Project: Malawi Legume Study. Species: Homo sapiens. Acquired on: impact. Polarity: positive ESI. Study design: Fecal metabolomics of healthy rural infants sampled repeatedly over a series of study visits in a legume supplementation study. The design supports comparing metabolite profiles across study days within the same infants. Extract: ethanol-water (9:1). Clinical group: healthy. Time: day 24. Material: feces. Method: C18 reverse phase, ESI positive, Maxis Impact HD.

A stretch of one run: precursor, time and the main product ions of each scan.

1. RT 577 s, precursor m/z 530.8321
S, >33%	226.9523
M, 8-33%	90.9749 158.9644
W, <8%	105.0085 190.8987 294.9415 395.0391

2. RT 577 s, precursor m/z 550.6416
S, >33%	226.9529 243.9445 298.3461 299.1211 440.3274 547.3838 548.5200
M, 8-33%	157.0967 167.0879 169.0308 170.0119 177.0360 217.0748 227.9358 299.3405 315.2238 385.1738 422.8718 461.2363 483.1944 503.2555 548.6507

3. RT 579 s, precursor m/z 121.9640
S, >33%	121.9653
M, 8-33%	122.0725 122.0968
W, <8%	121.0538

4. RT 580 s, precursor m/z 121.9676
S, >33%	121.9662
M, 8-33%	82.0692

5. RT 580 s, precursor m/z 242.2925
S, >33%	85.0942 90.9755 115.9599 162.9862 170.1987 173.9862 184.8901 211.0642 224.2041 227.1014 236.9389
M, 8-33%	174.1028

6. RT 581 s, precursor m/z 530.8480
S, >33%	158.9621 226.9501
M, 8-33%	90.9759 159.9685
W, <8%	101.0702 129.9862 131.0889 166.0773 182.8979 190.9005 192.0295 198.9786 199.9916 202.9670 227.9664 248.9814 254.0534 292.9745 298.9751 314.9848 366.1245 517.5180

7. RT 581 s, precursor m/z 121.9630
S, >33%	121.9670
M, 8-33%	76.0098 82.0517 98.9482 105.0733
W, <8%	80.9393

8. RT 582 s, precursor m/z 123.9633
S, >33%	83.0610 123.9658
M, 8-33%	82.0634 116.9668 121.9689

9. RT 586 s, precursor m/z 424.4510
S, >33%	424.4534
M, 8-33%	90.9765 184.8883 186.9975 190.9043 218.9226 286.9387 339.1349
W, <8%	153.0645 179.0686 190.0600 231.2051 240.9900 244.0735 256.2694 258.9625 285.9352 286.9063 296.0244 358.9703 382.0372 396.2399

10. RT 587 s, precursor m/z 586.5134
S, >33%	216.1081 216.9261 226.9558 554.3664 566.5489 586.5104
M, 8-33%	80.9478 90.9779 186.9930 252.8769 266.2919 284.9120 295.8981 313.0432 328.9695 352.8827 353.7553 417.1865 437.0750 542.0420 583.4077 584.3591

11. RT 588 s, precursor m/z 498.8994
S, >33%	226.9483
M, 8-33%	101.0689 158.9613 184.8869 233.0361 294.9355 326.9444 330.1243 357.1742 362.9261 426.9420 430.9214 455.2215 487.3223
W, <8%	90.9772 182.0580 190.8968 203.0901 226.0991 367.2700 430.0036 481.0418

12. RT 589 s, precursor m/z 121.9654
S, >33%	121.9655
W, <8%	82.0463

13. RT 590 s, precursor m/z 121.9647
S, >33%	121.9651
M, 8-33%	121.9335 122.0951
W, <8%	122.0736

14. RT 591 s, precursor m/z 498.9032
S, >33%	158.9648 226.9520
M, 8-33%	90.9763 182.9013 362.9364 454.2661
W, <8%	106.9625 156.9895 159.9707 252.8785 265.0305 294.9380 320.9570 327.8744 341.1935 388.8536 453.2580 457.3333 460.9999 495.4073 496.2522 496.3374

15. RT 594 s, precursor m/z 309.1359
S, >33%	309.1331
M, 8-33%	307.1484
W, <8%	132.0000 161.1065 170.0906 242.9364 256.9066

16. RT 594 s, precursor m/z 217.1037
S, >33%	217.1053
W, <8%	173.1057

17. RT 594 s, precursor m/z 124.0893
S, >33%	124.0866
W, <8%	82.0672 83.0598

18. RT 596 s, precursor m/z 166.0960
S, >33%	124.0873 166.0991
M, 8-33%	125.0673
W, <8%	81.0421 83.0598 110.0807 120.9657 138.1237 148.0844 149.0513 149.0875

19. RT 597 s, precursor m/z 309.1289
S, >33%	309.1304
M, 8-33%	267.0672
W, <8%	90.9760 107.9644 172.9831 175.0356 184.8914 200.1070 202.1107 230.1710 240.9663 242.1661 254.1468 263.7736 297.9232 307.1852

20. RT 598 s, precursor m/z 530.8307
S, >33%	158.9630 226.9512
M, 8-33%	90.9755 362.9288
W, <8%	195.9651 200.9266 227.0286 256.9755 258.9408 274.9847 294.9435 295.8915 326.8887 326.9577 330.9721 362.0901 381.3872 393.1384 419.8979

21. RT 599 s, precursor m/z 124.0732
S, >33%	83.0576
M, 8-33%	82.9360

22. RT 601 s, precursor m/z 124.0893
S, >33%	124.0865
W, <8%	83.0602 100.9494 102.9552

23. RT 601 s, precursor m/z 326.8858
S, >33%	90.9758 158.9657
M, 8-33%	190.9034
W, <8%	139.1210 263.8951 279.9026 325.1911

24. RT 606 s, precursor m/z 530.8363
S, >33%	226.9507
M, 8-33%	90.9766 158.9637
W, <8%	227.9365 294.9384

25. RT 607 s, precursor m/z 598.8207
S, >33%	158.9641 226.9507
M, 8-33%	90.9781 123.0370 137.8875 200.9514 216.9263 269.0758 294.9358 330.1686 331.9552 362.9294 430.9201 466.3101 504.9401 556.0300 596.8121
W, <8%	199.1490 238.9897 284.9251 557.1554 580.5696

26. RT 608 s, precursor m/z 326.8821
S, >33%	90.9758 158.9657
M, 8-33%	190.9054
W, <8%	190.9745 207.1287 286.9884 325.2867

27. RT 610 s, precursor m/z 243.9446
S, >33%	242.2852
M, 8-33%	85.0998 107.9657
W, <8%	90.9767 98.1040 124.0896 127.1271 172.0637 230.8947 242.2493

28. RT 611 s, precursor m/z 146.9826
S, >33%	123.9641 146.9793
M, 8-33%	133.9612
W, <8%	121.9666

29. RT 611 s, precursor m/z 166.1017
S, >33%	124.0858
M, 8-33%	80.9481 83.0620 84.0426 96.0521 121.0688 124.0656 125.0807 140.0794

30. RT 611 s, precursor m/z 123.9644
S, >33%	82.0585 83.0581 121.9659

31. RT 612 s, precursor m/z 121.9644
S, >33%	121.9657
W, <8%	83.0606 103.9544 118.9359

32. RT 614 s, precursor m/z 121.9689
S, >33%	121.9661
M, 8-33%	122.0740 122.0953

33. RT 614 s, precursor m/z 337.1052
S, >33%	337.1022
M, 8-33%	312.0043
W, <8%	135.0020 169.0254 180.9912 191.0913 195.1052 210.9608 216.9067 221.0547 249.1854 252.8708 267.0672 291.1417 292.0153 335.1783 335.2216

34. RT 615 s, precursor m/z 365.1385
S, >33%	90.9762 158.9623 226.9525 365.1359
M, 8-33%	174.1471 363.1729
W, <8%	160.9583 186.1033 191.0161 206.9863 222.1195 229.0787 243.0718 245.1133 253.9304 265.0476 280.0346 291.2742 297.0651 298.9753 331.6994

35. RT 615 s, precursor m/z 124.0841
S, >33%	124.0863
W, <8%	83.0565 84.0670 121.9675

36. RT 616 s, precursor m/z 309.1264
S, >33%	309.1309
M, 8-33%	90.9718 240.9693
W, <8%	147.0031 158.9637 215.0887 238.0143 240.9112 240.9946 242.0536 253.1211 262.9938 268.3028 307.1213

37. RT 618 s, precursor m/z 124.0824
S, >33%	83.0583 108.0469

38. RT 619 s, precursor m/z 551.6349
S, >33%	298.3500 551.6308
M, 8-33%	299.3538
W, <8%	90.9707 119.0856 157.0163 169.0286 179.0665 190.9699 218.9247 227.9589 233.9155 237.1094 243.9421 298.3104 333.1605 345.6750 346.8978 485.1529 507.8503 549.3602 549.9812

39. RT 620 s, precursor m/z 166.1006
S, >33%	124.0857 166.0993
M, 8-33%	123.0967 125.0686 125.0904
W, <8%	150.0778

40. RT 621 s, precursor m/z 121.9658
S, >33%	121.9649
W, <8%	89.5018

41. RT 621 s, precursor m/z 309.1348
S, >33%	309.1340
M, 8-33%	83.0447 135.1097 213.0858 215.1114 240.9758 254.0903 307.2994
W, <8%	86.1030 143.0560 162.9965 183.0811 193.1224 238.0977 261.9785 268.3076 269.0027 303.9523 307.1504

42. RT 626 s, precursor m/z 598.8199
S, >33%	226.9506 362.9208
M, 8-33%	90.9726 158.9645 160.9670 177.0133 200.9497 215.9742 218.0801 263.9200 294.8984 294.9412 326.9159 326.9478 329.0133 351.9392 358.9397 376.9217 466.9827 504.9170 596.3899 596.6003

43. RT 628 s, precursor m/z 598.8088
S, >33%	158.9624 226.9501 362.9279
M, 8-33%	90.9767 129.9897 243.9301 294.9399 298.9720 342.2712 361.9941 363.9367 376.9351 430.9130 504.9195 595.9848 596.6368
W, <8%	91.9760 263.9505 305.1418 411.0471 596.9070 597.0159
